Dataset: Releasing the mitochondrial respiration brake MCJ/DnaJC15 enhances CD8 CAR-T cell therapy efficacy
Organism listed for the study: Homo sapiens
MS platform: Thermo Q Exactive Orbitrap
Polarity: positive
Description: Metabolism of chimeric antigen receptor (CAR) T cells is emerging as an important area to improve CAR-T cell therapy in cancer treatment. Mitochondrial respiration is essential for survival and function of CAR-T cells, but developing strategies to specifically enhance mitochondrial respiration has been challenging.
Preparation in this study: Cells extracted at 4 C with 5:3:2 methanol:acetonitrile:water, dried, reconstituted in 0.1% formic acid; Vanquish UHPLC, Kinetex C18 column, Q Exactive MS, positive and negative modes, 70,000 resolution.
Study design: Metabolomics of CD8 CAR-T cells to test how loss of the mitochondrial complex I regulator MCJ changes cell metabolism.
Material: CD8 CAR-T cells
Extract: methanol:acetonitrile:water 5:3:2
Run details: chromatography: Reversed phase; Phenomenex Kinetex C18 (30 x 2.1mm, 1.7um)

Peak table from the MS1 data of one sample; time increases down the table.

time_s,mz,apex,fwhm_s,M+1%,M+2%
53,305.157,2.7e4,3,-,-
53,149.107,2.7e4,3,-,-
53,148.086,2.7e4,3,-,-
53,631.621,2.7e4,2,-,-
53,184.087,2.7e4,3,-,-
53,362.926,2.6e4,3,-,-
53,185.954,2.6e4,7,-,-
53,160.996,2.6e4,3,-,-
53,611.185,2.5e4,4,-,-
53,562.796,2.5e4,2,-,-
53,207.074,2.5e4,3,-,-
53,453.209,2.4e4,4,-,-
53,315.178,2.4e4,4,-,-
53,433.144,2.4e4,3,-,-
53,239.093,2.4e4,2,-,-
53,250.868,2.4e4,4,-,-
53,165.102,2.4e4,2,-,-
53,291.115,2.3e4,3,-,-
53,151.086,2.3e4,3,-,-
53,355.063,2.2e4,3,-,-
53,286.951,2.2e4,3,-,-
53,546.823,2.2e4,3,-,-
53,301.041,2.1e4,3,-,-
53,261.030,2.1e4,4,-,-
53,173.107,2.1e4,3,-,-
53,497.235,2.0e4,3,-,-
53,183.149,2.0e4,4,-,-
53,200.902,2.0e4,3,-,-
53,304.908,2.0e4,4,-,-
53,577.518,2.0e4,5,-,-
53,506.312,2.0e4,4,-,-
53,530.849,2.0e4,3,-,-
53,524.371,1.9e4,6,-,-
53,247.107,1.9e4,3,-,-
53,254.910,1.9e4,2,-,-
53,271.151,1.9e4,3,-,-
53,238.936,1.9e4,5,-,-
53,367.031,1.9e4,4,-,-
53,434.312,1.8e4,5,-,-
53,310.913,1.8e4,4,-,-
53,614.810,1.8e4,2,-,-
53,430.913,1.8e4,1,-,-
53,160.006,1.7e4,2,-,-
53,233.036,1.7e4,4,-,-
53,149.071,1.6e4,4,-,-
53,342.860,1.6e4,3,-,-
53,629.314,1.6e4,2,-,-
53,184.073,1.6e4,3,-,-
53,326.378,1.5e4,2,-,-
53,343.340,1.4e4,3,-,-
53,817.651,1.4e4,3,-,-
53,129.958,1.4e4,2,-,-
53,297.076,1.3e4,3,-,-
53,383.005,1.3e4,4,-,-
53,237.911,1.3e4,4,-,-
53,211.098,1.3e4,4,-,-
53,359.240,1.2e4,3,-,-
53,176.029,1.2e4,8,-,-
53,229.141,1.2e4,5,-,-
53,368.425,1.2e4,7,-,-
54,522.437,3.1e4,2,-,-
55,187.951,7.3e3,4,-,-
55,612.182,1.3e4,4,-,-
56,324.097,1.1e4,4,-,-
56,308.860,7.7e3,4,-,-
56,179.933,6.3e3,3,-,-
56,95.060,1.3e5,3,-,-
56,83.060,1.0e5,2,-,-
56,105.042,8.0e4,2,-,-
56,112.896,5.6e4,3,-,-
56,101.071,5.5e4,2,-,-
56,610.184,4.0e4,5,-,-
56,314.877,1.2e4,3,-,-
56,183.975,1.1e4,5,-,-
56,673.341,8.2e3,3,-,-
56,227.154,7.9e3,5,-,-
56,148.993,7.7e3,3,-,-
56,332.840,6.8e3,4,-,-
57,105.110,1.6e5,3,-,-
57,144.987,1.4e5,3,-,-
57,122.924,1.2e5,3,-,-
57,109.076,9.1e4,3,-,-
57,269.078,7.3e3,3,-,-
57,112.087,1.1e5,3,-,-
57,86.096,5.5e4,3,-,-
57,337.260,9.6e3,2,-,-
57,487.339,9.5e3,7,-,-
57,336.856,9.3e3,3,-,-
57,515.161,9.1e3,4,-,-
58,842.662,9.9e3,4,-,-
58,90.408,8.7e3,5,-,-
58,768.552,6.2e3,3,-,-
59,316.777,7.8e3,4,-,-
